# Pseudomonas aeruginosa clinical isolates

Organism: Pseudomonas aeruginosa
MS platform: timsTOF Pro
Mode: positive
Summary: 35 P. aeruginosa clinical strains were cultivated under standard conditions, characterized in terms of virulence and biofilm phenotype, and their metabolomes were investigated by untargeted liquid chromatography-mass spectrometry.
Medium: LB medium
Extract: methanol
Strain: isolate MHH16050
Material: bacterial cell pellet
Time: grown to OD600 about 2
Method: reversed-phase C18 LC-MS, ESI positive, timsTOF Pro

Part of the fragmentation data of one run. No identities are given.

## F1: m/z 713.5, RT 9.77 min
MZ,height
604.4,1.00
604.9,0.74
186.0,0.63
70.7,0.57
713.5,0.39
183.0,0.33
110.4,0.30
213.9,0.28
605.4,0.28
116.3,0.28
283.9,0.28
127.3,0.25
141.2,0.22
169.0,0.21
545.8,0.19
546.3,0.18
654.5,0.18
155.1,0.18

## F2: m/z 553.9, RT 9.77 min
MZ,height
70.7,1.00
230.8,0.58
229.9,0.46
136.2,0.29
72.7,0.15
234.9,0.14
155.1,0.11
230.9,0.08
216.9,0.08
116.3,0.08
262.9,0.07
86.6,0.07
212.9,0.07
337.2,0.06
183.0,0.06
365.4,0.06
127.3,0.06
120.3,0.05

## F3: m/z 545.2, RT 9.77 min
MZ,height
70.7,1.00
360.3,0.31
262.9,0.26
72.7,0.18
74.7,0.16
229.9,0.14
296.0,0.13
119.3,0.13
196.9,0.10
86.6,0.09
361.3,0.08
169.1,0.08
211.9,0.07
110.4,0.07
84.6,0.06
116.3,0.06
98.5,0.06
228.9,0.05

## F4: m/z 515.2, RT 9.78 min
MZ,height
70.7,1.00
72.7,0.23
84.6,0.19
98.5,0.18
244.9,0.18
86.6,0.15
120.3,0.12
226.9,0.10
194.9,0.07
71.7,0.06
171.1,0.06
342.2,0.06
216.9,0.06
118.3,0.05
101.5,0.04
125.3,0.04
456.4,0.04
196.9,0.04

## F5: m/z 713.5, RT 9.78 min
MZ,height
604.4,1.00
70.7,0.67
604.9,0.58
186.0,0.52
116.3,0.36
72.7,0.33
213.9,0.32
110.4,0.27
605.4,0.25
155.1,0.25
713.5,0.21
86.6,0.19
283.9,0.19
654.5,0.16
243.9,0.16
546.3,0.16
141.2,0.14
545.8,0.13

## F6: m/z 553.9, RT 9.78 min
MZ,height
70.7,1.00
230.8,0.52
229.9,0.43
136.2,0.26
72.7,0.15
234.9,0.13
86.6,0.09
230.9,0.08
231.8,0.08
262.9,0.08
155.1,0.07
337.2,0.07
365.4,0.06
216.9,0.06
120.3,0.06
244.9,0.05
360.3,0.05
228.9,0.05

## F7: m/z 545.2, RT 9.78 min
MZ,height
70.7,1.00
360.3,0.46
262.9,0.38
72.7,0.32
119.3,0.25
169.1,0.20
229.9,0.17
101.5,0.16
74.7,0.16
296.0,0.14
196.9,0.12
86.6,0.10
361.4,0.10
71.7,0.08
228.9,0.08
110.4,0.08
263.9,0.07
84.6,0.07

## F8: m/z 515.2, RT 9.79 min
MZ,height
70.7,1.00
72.7,0.39
120.3,0.24
98.5,0.18
86.6,0.15
244.9,0.14
226.9,0.13
171.1,0.11
487.8,0.10
216.9,0.08
245.9,0.08
169.1,0.08
139.7,0.07
102.4,0.06
228.9,0.06
116.3,0.06
73.7,0.06
198.9,0.06

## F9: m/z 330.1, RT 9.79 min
MZ,height
70.7,1.00
86.6,0.42
56.8,0.41
127.3,0.29
165.0,0.20
110.4,0.19
208.9,0.17
94.5,0.17
254.8,0.17
133.2,0.15
147.1,0.15
118.3,0.15
139.2,0.15
155.1,0.14
273.4,0.14
133.2,0.14
241.8,0.14
268.4,0.13

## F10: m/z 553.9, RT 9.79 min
MZ,height
70.7,1.00
230.8,0.70
229.9,0.34
136.2,0.28
234.9,0.16
231.8,0.11
86.6,0.11
360.3,0.10
155.1,0.10
216.9,0.10
72.7,0.09
262.9,0.09
127.3,0.07
244.9,0.06
116.3,0.06
71.7,0.05
183.0,0.05
365.4,0.05

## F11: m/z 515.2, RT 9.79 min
MZ,height
70.7,1.00
244.9,0.25
72.7,0.19
86.6,0.17
171.1,0.13
228.9,0.12
120.3,0.11
84.6,0.10
226.9,0.09
98.5,0.09
118.3,0.08
116.3,0.07
456.4,0.06
199.0,0.05
101.5,0.05
326.1,0.04
102.4,0.04
183.4,0.04

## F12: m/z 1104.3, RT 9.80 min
MZ,height
70.7,1.00
732.0,0.73
360.3,0.56
169.1,0.40
196.9,0.33
1104.3,0.19
119.3,0.18
262.9,0.17
153.1,0.16
74.7,0.14
155.1,0.13
733.1,0.13
298.0,0.12
198.9,0.11
229.9,0.11
263.9,0.11
183.0,0.11
713.5,0.11

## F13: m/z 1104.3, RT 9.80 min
MZ,height
70.7,1.00
732.0,0.76
360.3,0.59
169.1,0.57
262.9,0.32
74.7,0.30
197.0,0.30
713.5,0.27
361.3,0.26
119.3,0.26
733.1,0.25
171.0,0.24
72.7,0.20
265.9,0.19
198.9,0.19
1104.3,0.18
197.9,0.16
229.9,0.16

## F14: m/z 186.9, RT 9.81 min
MZ,height
186.9,1.00
61.8,0.57
90.5,0.13
184.9,0.09
115.3,0.09
103.4,0.06
145.1,0.06
97.5,0.06
65.7,0.05
116.3,0.05
130.7,0.05
170.0,0.05
132.2,0.05
161.0,0.05
56.7,0.04
120.3,0.04
145.2,0.04
117.3,0.04

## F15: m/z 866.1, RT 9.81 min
MZ,height
70.7,1.00
360.3,0.54
72.7,0.50
498.0,0.35
171.0,0.25
169.1,0.25
196.9,0.24
198.9,0.18
866.1,0.18
361.4,0.17
71.7,0.10
262.9,0.10
397.7,0.10
86.6,0.09
298.0,0.09
243.9,0.08
74.7,0.08
596.8,0.07

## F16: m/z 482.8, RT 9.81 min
MZ,height
70.7,1.00
243.9,0.39
72.7,0.19
86.6,0.19
147.1,0.15
130.2,0.12
310.1,0.08
116.3,0.07
196.9,0.07
71.7,0.06
244.9,0.06
210.9,0.05
120.3,0.05
183.0,0.05
409.9,0.05
169.1,0.05
127.3,0.05
212.9,0.05

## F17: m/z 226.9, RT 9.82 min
MZ,height
86.6,1.00
154.2,0.20
226.9,0.13
114.4,0.11
155.2,0.09
199.0,0.06
141.2,0.06
146.0,0.06
182.0,0.06
69.7,0.04
119.3,0.04
104.4,0.04
116.3,0.04
98.5,0.03
72.7,0.03
71.7,0.03
87.6,0.03
155.1,0.03

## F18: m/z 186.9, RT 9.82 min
MZ,height
186.9,1.00
61.8,0.38
116.3,0.09
99.5,0.06
173.0,0.05
146.0,0.05
159.1,0.05
131.2,0.04
129.2,0.04
63.7,0.04
67.7,0.04
70.7,0.04
91.5,0.04
107.4,0.04
90.5,0.04
127.3,0.04
92.5,0.04
105.4,0.04

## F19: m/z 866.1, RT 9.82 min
MZ,height
70.7,1.00
360.3,0.87
72.7,0.43
498.0,0.42
198.9,0.31
169.1,0.29
171.0,0.28
361.4,0.22
397.7,0.18
866.1,0.17
262.9,0.15
499.0,0.13
196.9,0.10
298.0,0.09
469.6,0.08
460.4,0.08
126.3,0.08
153.1,0.08

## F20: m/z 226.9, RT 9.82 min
MZ,height
86.6,1.00
154.2,0.18
114.4,0.14
199.0,0.08
182.0,0.08
226.9,0.06
183.0,0.06
130.1,0.05
87.6,0.05
98.5,0.05
140.2,0.05
114.3,0.04
142.0,0.04
174.9,0.04
72.7,0.03
153.1,0.03
207.8,0.03
85.6,0.03

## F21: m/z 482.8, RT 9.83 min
MZ,height
70.7,1.00
243.9,0.42
72.7,0.17
86.6,0.15
196.9,0.12
310.1,0.11
147.1,0.11
183.0,0.09
210.9,0.08
130.2,0.08
169.1,0.06
409.9,0.05
84.6,0.05
55.8,0.05
136.2,0.05
116.3,0.04
262.9,0.04
216.9,0.04

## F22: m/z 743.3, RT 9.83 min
MZ,height
212.9,1.00
70.7,0.70
72.7,0.20
200.0,0.17
213.9,0.15
116.3,0.12
669.3,0.10
86.6,0.09
211.9,0.08
183.0,0.08
206.9,0.08
228.9,0.07
194.9,0.07
71.7,0.07
625.8,0.06
308.1,0.06
169.1,0.06
683.7,0.05

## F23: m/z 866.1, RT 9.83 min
MZ,height
360.3,1.00
70.7,0.96
498.0,0.57
171.0,0.41
198.9,0.38
72.7,0.34
361.4,0.28
397.7,0.26
866.1,0.22
262.9,0.17
169.1,0.17
499.0,0.16
196.9,0.14
298.0,0.11
469.6,0.09
153.1,0.08
74.7,0.08
479.7,0.07

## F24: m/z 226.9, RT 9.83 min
MZ,height
86.6,1.00
154.2,0.31
114.4,0.26
199.0,0.16
226.9,0.09
182.0,0.09
69.7,0.07
126.3,0.06
155.2,0.06
77.6,0.05
105.4,0.05
99.5,0.05
77.6,0.05
95.5,0.05
99.4,0.04
154.1,0.04
139.1,0.04
71.7,0.04

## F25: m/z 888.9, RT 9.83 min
MZ,height
888.9,1.00
347.3,0.28
447.3,0.18
247.9,0.14
70.7,0.13
843.3,0.11
127.3,0.08
86.6,0.07
448.3,0.07
692.0,0.07
274.9,0.06
72.7,0.06
120.3,0.05
434.1,0.05
576.4,0.05
233.9,0.04
348.3,0.04
293.0,0.04

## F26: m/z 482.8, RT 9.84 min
MZ,height
70.7,1.00
243.9,0.33
86.6,0.17
147.1,0.15
72.7,0.13
136.2,0.12
310.1,0.10
183.0,0.10
197.0,0.08
244.9,0.08
210.9,0.07
169.1,0.07
55.8,0.06
127.3,0.04
226.9,0.04
424.0,0.04
84.6,0.04
234.9,0.04

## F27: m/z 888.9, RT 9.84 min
MZ,height
888.9,1.00
70.7,0.26
247.9,0.20
347.3,0.16
447.3,0.12
86.6,0.09
843.3,0.07
127.3,0.06
155.1,0.06
234.9,0.06
116.3,0.06
72.7,0.05
243.9,0.05
389.6,0.05
110.4,0.05
434.1,0.05
120.3,0.04
274.9,0.04

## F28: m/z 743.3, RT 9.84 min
MZ,height
212.9,1.00
70.7,0.52
86.6,0.20
183.0,0.16
116.3,0.13
72.7,0.13
210.9,0.09
200.0,0.06
228.9,0.06
213.9,0.06
216.9,0.05
170.1,0.05
136.2,0.05
584.5,0.05
683.7,0.05
308.1,0.05
126.3,0.05
184.0,0.05

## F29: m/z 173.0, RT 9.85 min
MZ,height
173.0,1.00
109.4,0.11
105.4,0.08
145.1,0.08
91.5,0.07
88.6,0.07
131.2,0.06
144.1,0.05
70.7,0.05
117.3,0.05
73.6,0.05
77.6,0.05
79.6,0.04
90.4,0.04
144.2,0.04
118.3,0.04
132.2,0.03
106.4,0.03

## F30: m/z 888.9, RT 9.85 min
MZ,height
888.9,1.00
447.3,0.16
70.7,0.15
247.9,0.13
347.3,0.12
86.6,0.10
448.3,0.08
228.9,0.05
348.3,0.05
389.6,0.05
843.3,0.05
243.9,0.05
433.1,0.04
138.2,0.04
120.3,0.04
229.9,0.04
236.9,0.04
374.5,0.04

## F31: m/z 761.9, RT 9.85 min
MZ,height
70.7,1.00
360.3,0.56
169.1,0.34
761.9,0.15
361.3,0.14
196.9,0.13
72.7,0.11
262.9,0.11
86.6,0.10
395.7,0.08
296.0,0.08
98.5,0.05
126.3,0.05
110.4,0.04
367.5,0.04
102.4,0.04
71.7,0.04
120.3,0.04

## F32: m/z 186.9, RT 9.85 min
MZ,height
186.9,1.00
61.8,0.39
144.1,0.11
69.7,0.09
145.1,0.08
116.3,0.07
73.6,0.07
105.4,0.07
68.7,0.06
120.3,0.06
65.7,0.05
146.0,0.05
147.1,0.05
168.0,0.05
184.9,0.05
51.8,0.05
144.2,0.05
92.5,0.04

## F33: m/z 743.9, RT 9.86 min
MZ,height
212.9,1.00
70.7,0.59
86.6,0.20
72.7,0.12
116.3,0.11
200.0,0.11
213.9,0.11
126.3,0.08
167.0,0.08
183.0,0.08
229.9,0.07
84.6,0.07
227.9,0.07
181.0,0.06
308.1,0.06
441.2,0.06
391.6,0.06
518.8,0.06

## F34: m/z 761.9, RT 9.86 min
MZ,height
70.7,1.00
360.3,0.74
169.1,0.46
296.0,0.27
761.9,0.26
196.9,0.21
361.4,0.16
262.9,0.16
395.7,0.13
86.6,0.11
72.7,0.10
367.5,0.06
84.6,0.05
214.9,0.05
460.4,0.05
493.9,0.04
216.9,0.04
71.7,0.04

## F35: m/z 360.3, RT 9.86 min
MZ,height
70.7,1.00
86.6,0.31
116.3,0.26
249.9,0.26
120.3,0.25
84.6,0.15
151.1,0.15
207.9,0.15
138.2,0.15
258.2,0.15
90.5,0.14
286.9,0.13
222.9,0.13
256.8,0.13
304.9,0.13
221.9,0.13
72.7,0.12
268.9,0.12

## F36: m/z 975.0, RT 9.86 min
MZ,height
70.7,1.00
155.1,0.39
455.4,0.27
704.3,0.20
214.9,0.18
136.2,0.16
127.3,0.15
86.6,0.14
72.7,0.14
183.0,0.14
169.1,0.14
975.0,0.13
196.9,0.11
283.9,0.10
456.4,0.09
243.9,0.07
360.3,0.06
724.9,0.06

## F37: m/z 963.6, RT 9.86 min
MZ,height
212.9,1.00
213.9,0.13
853.2,0.11
340.2,0.11
70.7,0.11
658.1,0.10
539.7,0.09
853.7,0.07
643.8,0.07
659.1,0.06
116.3,0.06
454.3,0.06
963.6,0.06
225.9,0.06
296.0,0.06
614.1,0.05
72.7,0.05
227.9,0.05

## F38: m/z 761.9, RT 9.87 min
MZ,height
70.7,1.00
360.3,0.69
169.1,0.63
296.0,0.27
196.9,0.21
761.9,0.19
361.4,0.16
395.7,0.14
86.6,0.11
72.7,0.10
228.9,0.09
262.9,0.08
493.9,0.07
197.9,0.07
243.9,0.06
98.5,0.05
84.6,0.05
126.3,0.05

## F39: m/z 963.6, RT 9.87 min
MZ,height
212.9,1.00
70.7,0.14
853.2,0.11
340.2,0.09
213.9,0.09
196.9,0.08
658.1,0.08
116.3,0.07
313.1,0.06
225.9,0.06
853.7,0.06
963.6,0.06
169.1,0.05
624.3,0.05
854.2,0.05
642.7,0.04
539.6,0.04
227.9,0.04

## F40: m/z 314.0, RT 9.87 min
MZ,height
182.0,1.00
181.0,0.36
154.1,0.24
314.0,0.24
183.0,0.09
169.0,0.06
155.1,0.05
91.5,0.04
140.2,0.03
115.3,0.02
133.2,0.02
207.9,0.02
84.6,0.02
156.1,0.02
56.8,0.02
178.9,0.02
69.7,0.02
84.6,0.02

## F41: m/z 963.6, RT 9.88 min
MZ,height
212.9,1.00
963.6,0.13
213.9,0.12
853.7,0.09
70.7,0.08
340.2,0.08
658.1,0.08
854.2,0.08
454.3,0.07
196.9,0.06
225.9,0.04
853.2,0.04
197.9,0.04
659.1,0.04
845.4,0.03
802.1,0.03
243.9,0.03
642.8,0.03

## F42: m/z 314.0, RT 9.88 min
MZ,height
182.0,1.00
154.1,0.33
314.0,0.32
181.0,0.24
183.0,0.10
155.1,0.08
169.0,0.07
178.9,0.03
115.3,0.03
72.7,0.03
130.2,0.03
130.2,0.02
198.7,0.02
74.7,0.02
128.2,0.02
293.9,0.02
127.2,0.02
70.7,0.02

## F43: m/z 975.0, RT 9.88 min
MZ,height
70.7,1.00
455.4,0.29
136.2,0.23
155.1,0.22
86.6,0.22
183.0,0.21
127.3,0.19
975.0,0.15
214.9,0.14
212.9,0.13
283.9,0.09
704.3,0.09
197.0,0.09
456.4,0.08
169.1,0.07
243.9,0.06
71.7,0.06
316.1,0.06

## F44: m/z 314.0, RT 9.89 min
MZ,height
182.0,1.00
314.0,0.38
181.0,0.33
154.1,0.18
183.0,0.09
70.7,0.07
155.1,0.06
155.1,0.04
140.2,0.03
314.0,0.03
130.2,0.02
156.1,0.02
143.1,0.02
144.2,0.02
169.0,0.02
101.5,0.02
128.2,0.02
74.7,0.02

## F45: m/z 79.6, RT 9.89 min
MZ,height
64.7,1.00
79.6,0.45
47.8,0.11
63.7,0.11
61.8,0.07
66.2,0.05
49.8,0.04
62.8,0.04
65.7,0.04
47.8,0.01

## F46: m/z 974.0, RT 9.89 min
MZ,height
70.7,1.00
214.9,0.91
155.1,0.64
974.0,0.57
455.4,0.56
340.2,0.38
337.2,0.37
186.0,0.36
863.0,0.30
283.9,0.28
262.9,0.28
183.0,0.28
300.0,0.28
251.9,0.26
863.0,0.25
210.9,0.24
863.5,0.23
365.4,0.21

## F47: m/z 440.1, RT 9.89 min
MZ,height
70.7,1.00
74.7,0.18
86.6,0.13
182.0,0.12
72.7,0.11
169.1,0.10
56.8,0.09
104.4,0.08
129.3,0.08
136.2,0.08
57.8,0.07
134.2,0.07
70.7,0.07
91.5,0.07
165.0,0.07
181.0,0.07
250.9,0.06
400.6,0.06

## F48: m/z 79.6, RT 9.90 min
MZ,height
64.7,1.00
79.6,0.50
61.8,0.25
62.8,0.10
66.2,0.07
49.8,0.06
47.8,0.04
70.2,0.03
60.7,0.02
63.7,0.02
58.7,0.02
48.8,0.02
65.7,0.02
61.7,0.02
47.9,0.02
62.6,0.01

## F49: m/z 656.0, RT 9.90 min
MZ,height
70.7,1.00
228.9,0.83
211.9,0.31
86.6,0.18
167.0,0.13
441.2,0.12
184.0,0.08
125.3,0.06
423.9,0.06
229.9,0.06
110.3,0.06
442.2,0.05
243.9,0.05
84.6,0.05
71.7,0.04
183.0,0.04
309.0,0.04
116.3,0.04

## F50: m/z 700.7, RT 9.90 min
MZ,height
70.7,1.00
243.9,0.73
86.6,0.45
211.9,0.33
183.0,0.30
244.9,0.27
214.9,0.21
147.1,0.18
130.2,0.18
228.9,0.15
116.3,0.13
210.9,0.11
523.4,0.11
229.9,0.11
308.0,0.10
129.3,0.10
483.8,0.10
169.0,0.09

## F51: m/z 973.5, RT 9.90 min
MZ,height
212.9,1.00
214.9,0.92
863.0,0.80
973.5,0.74
155.1,0.74
455.4,0.58
239.9,0.57
70.7,0.48
262.9,0.43
72.7,0.35
101.5,0.35
183.0,0.33
141.2,0.32
169.1,0.32
365.4,0.31
659.1,0.30
864.1,0.30
337.2,0.30

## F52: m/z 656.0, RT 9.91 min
MZ,height
70.7,1.00
228.9,0.82
211.9,0.37
441.2,0.16
71.7,0.11
167.0,0.09
229.9,0.09
423.9,0.07
194.9,0.07
184.0,0.07
86.6,0.06
212.9,0.06
309.0,0.06
638.6,0.05
116.3,0.05
72.7,0.04
110.3,0.04
116.3,0.04

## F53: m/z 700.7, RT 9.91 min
MZ,height
70.7,1.00
243.9,0.56
86.6,0.50
211.9,0.32
210.9,0.31
214.9,0.27
244.9,0.21
228.9,0.21
147.1,0.20
183.0,0.19
326.1,0.19
72.7,0.18
116.3,0.15
194.9,0.15
452.2,0.13
244.9,0.13
267.9,0.12
556.0,0.11

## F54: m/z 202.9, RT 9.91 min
MZ,height
184.9,1.00
185.9,0.23
144.1,0.22
185.9,0.21
116.3,0.16
157.1,0.15
202.9,0.15
66.7,0.11
55.8,0.10
51.8,0.07
140.1,0.07
105.4,0.07
92.5,0.07
89.5,0.07
145.1,0.06
119.3,0.06
144.2,0.06
91.5,0.06

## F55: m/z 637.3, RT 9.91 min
MZ,height
70.7,1.00
212.9,0.97
86.6,0.37
72.7,0.24
116.3,0.24
243.9,0.15
342.2,0.13
71.7,0.13
173.0,0.12
229.9,0.11
84.6,0.11
197.9,0.10
216.9,0.10
213.9,0.10
585.0,0.09
115.4,0.09
454.3,0.08
169.1,0.08

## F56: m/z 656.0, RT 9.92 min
MZ,height
228.9,1.00
70.7,0.84
211.9,0.52
441.2,0.15
229.9,0.13
86.6,0.10
167.0,0.08
194.9,0.06
136.2,0.05
184.0,0.05
183.0,0.04
110.4,0.04
309.0,0.04
442.2,0.04
116.3,0.04
423.9,0.03
343.2,0.03
212.9,0.03

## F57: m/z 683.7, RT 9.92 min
MZ,height
70.7,1.00
228.9,0.47
86.6,0.25
537.6,0.17
72.7,0.17
120.3,0.16
212.9,0.15
87.6,0.14
167.0,0.13
538.1,0.12
198.9,0.11
462.9,0.11
206.9,0.10
183.0,0.10
60.8,0.10
229.9,0.10
441.2,0.09
185.0,0.09

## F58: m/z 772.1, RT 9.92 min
MZ,height
70.7,1.00
243.9,0.97
147.1,0.26
136.2,0.22
72.7,0.21
155.1,0.16
116.3,0.14
661.2,0.14
360.3,0.14
130.2,0.14
56.8,0.13
183.0,0.12
772.1,0.12
234.9,0.12
262.9,0.12
244.9,0.11
216.9,0.11
225.9,0.11

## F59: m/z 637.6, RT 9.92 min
MZ,height
212.9,1.00
70.7,0.61
169.1,0.34
72.7,0.23
243.9,0.18
229.9,0.17
86.6,0.17
116.3,0.16
136.2,0.13
340.2,0.11
326.1,0.11
183.0,0.09
71.7,0.09
197.0,0.08
147.1,0.08
210.9,0.08
197.9,0.08
613.1,0.08

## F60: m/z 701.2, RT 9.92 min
MZ,height
243.9,1.00
86.6,0.73
70.7,0.70
228.9,0.46
214.9,0.40
211.9,0.26
326.1,0.25
72.7,0.25
120.3,0.22
116.3,0.20
701.1,0.16
338.3,0.13
102.4,0.13
84.6,0.11
183.0,0.10
244.9,0.10
171.0,0.10
226.9,0.10

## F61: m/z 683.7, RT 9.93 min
MZ,height
70.7,1.00
228.9,0.91
537.6,0.53
212.9,0.41
198.9,0.30
185.0,0.27
269.9,0.20
116.3,0.19
167.0,0.19
86.6,0.18
229.9,0.16
538.1,0.16
546.2,0.16
243.9,0.15
441.2,0.15
211.9,0.13
171.1,0.12
101.5,0.12

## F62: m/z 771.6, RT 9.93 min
MZ,height
243.9,1.00
70.7,0.85
155.1,0.38
244.9,0.29
226.9,0.23
228.9,0.21
234.9,0.20
147.1,0.20
216.9,0.19
136.2,0.17
183.0,0.12
229.9,0.12
210.9,0.11
251.9,0.11
196.9,0.10
130.2,0.10
337.2,0.10
661.1,0.10

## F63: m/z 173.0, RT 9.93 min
MZ,height
173.0,1.00
144.1,0.14
118.3,0.11
106.4,0.10
67.7,0.10
131.2,0.08
116.3,0.07
84.0,0.06
117.3,0.06
118.3,0.06
173.0,0.05
109.4,0.05
156.1,0.05
84.6,0.05
171.0,0.05
77.6,0.04
130.3,0.04
144.2,0.04

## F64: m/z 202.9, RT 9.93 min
MZ,height
184.9,1.00
202.9,0.71
185.9,0.18
130.2,0.17
103.4,0.12
185.9,0.11
92.5,0.10
183.8,0.10
106.4,0.09
57.7,0.08
183.9,0.08
72.6,0.08
130.2,0.07
155.1,0.07
202.9,0.07
89.5,0.07
102.4,0.07
116.3,0.07

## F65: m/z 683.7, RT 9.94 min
MZ,height
70.7,1.00
228.9,0.66
198.9,0.26
86.6,0.24
546.2,0.22
546.7,0.15
157.1,0.14
212.9,0.12
537.6,0.12
269.9,0.11
120.3,0.09
185.0,0.09
183.0,0.09
441.2,0.08
243.9,0.08
241.9,0.08
167.0,0.07
211.9,0.07

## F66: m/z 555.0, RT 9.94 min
MZ,height
70.7,1.00
228.9,0.67
210.9,0.34
86.6,0.32
98.5,0.10
183.0,0.10
555.0,0.09
71.7,0.07
211.9,0.06
116.3,0.05
324.2,0.05
229.9,0.04
126.3,0.04
87.6,0.03
72.7,0.03
110.4,0.03
229.9,0.03
184.0,0.02

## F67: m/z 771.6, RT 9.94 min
MZ,height
243.9,1.00
70.7,0.57
155.1,0.28
86.6,0.20
147.1,0.19
130.2,0.17
136.2,0.16
244.9,0.16
216.9,0.12
337.2,0.11
72.7,0.10
661.1,0.09
127.3,0.08
225.9,0.08
183.0,0.07
235.9,0.07
365.4,0.07
228.9,0.07

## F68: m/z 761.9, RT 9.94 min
MZ,height
70.7,1.00
360.3,0.34
169.1,0.27
361.3,0.10
196.9,0.10
395.7,0.08
126.3,0.07
170.1,0.07
296.0,0.07
72.7,0.06
86.6,0.06
761.9,0.05
71.7,0.05
110.4,0.04
262.9,0.04
98.5,0.04
186.0,0.04
228.9,0.03

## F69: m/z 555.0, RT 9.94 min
MZ,height
228.9,1.00
70.7,0.90
210.9,0.58
86.6,0.39
183.0,0.25
555.0,0.16
229.9,0.15
324.2,0.10
98.5,0.06
211.9,0.06
116.3,0.05
71.7,0.05
342.3,0.04
229.9,0.04
422.0,0.03
87.6,0.03
440.2,0.02
126.3,0.02

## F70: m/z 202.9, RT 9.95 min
MZ,height
184.9,1.00
202.9,0.40
183.9,0.19
159.1,0.18
77.6,0.18
130.2,0.16
130.2,0.13
129.2,0.10
82.6,0.09
103.4,0.09
158.0,0.08
92.5,0.07
104.4,0.06
172.0,0.06
117.3,0.06
139.2,0.06
105.4,0.05
128.2,0.05

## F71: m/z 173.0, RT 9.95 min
MZ,height
173.0,1.00
83.6,0.10
144.1,0.09
88.5,0.09
77.6,0.08
128.2,0.08
143.1,0.06
91.5,0.06
106.4,0.06
81.6,0.05
132.2,0.05
132.2,0.05
131.2,0.05
103.4,0.05
109.4,0.05
68.7,0.04
69.7,0.04
171.0,0.04

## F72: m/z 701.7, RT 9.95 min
MZ,height
70.7,1.00
86.6,0.33
243.9,0.31
228.9,0.28
326.1,0.23
72.7,0.23
116.3,0.18
214.9,0.14
283.9,0.11
136.2,0.10
213.9,0.10
700.1,0.09
244.9,0.09
483.8,0.08
210.9,0.08
141.2,0.07
155.1,0.07
183.0,0.07

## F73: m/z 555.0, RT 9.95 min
MZ,height
228.9,1.00
70.7,0.79
210.9,0.45
86.6,0.38
183.0,0.15
555.0,0.13
229.9,0.10
324.2,0.09
98.5,0.07
71.7,0.05
211.9,0.04
87.6,0.04
342.3,0.03
126.3,0.02
440.2,0.02
296.1,0.02
229.9,0.02
184.0,0.01

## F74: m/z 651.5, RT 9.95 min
MZ,height
70.7,1.00
244.9,0.57
86.6,0.56
72.7,0.36
212.9,0.27
180.0,0.26
110.4,0.22
197.9,0.19
228.9,0.17
136.2,0.17
210.9,0.17
229.9,0.17
141.2,0.16
169.1,0.16
245.9,0.15
98.5,0.14
216.9,0.14
197.0,0.14
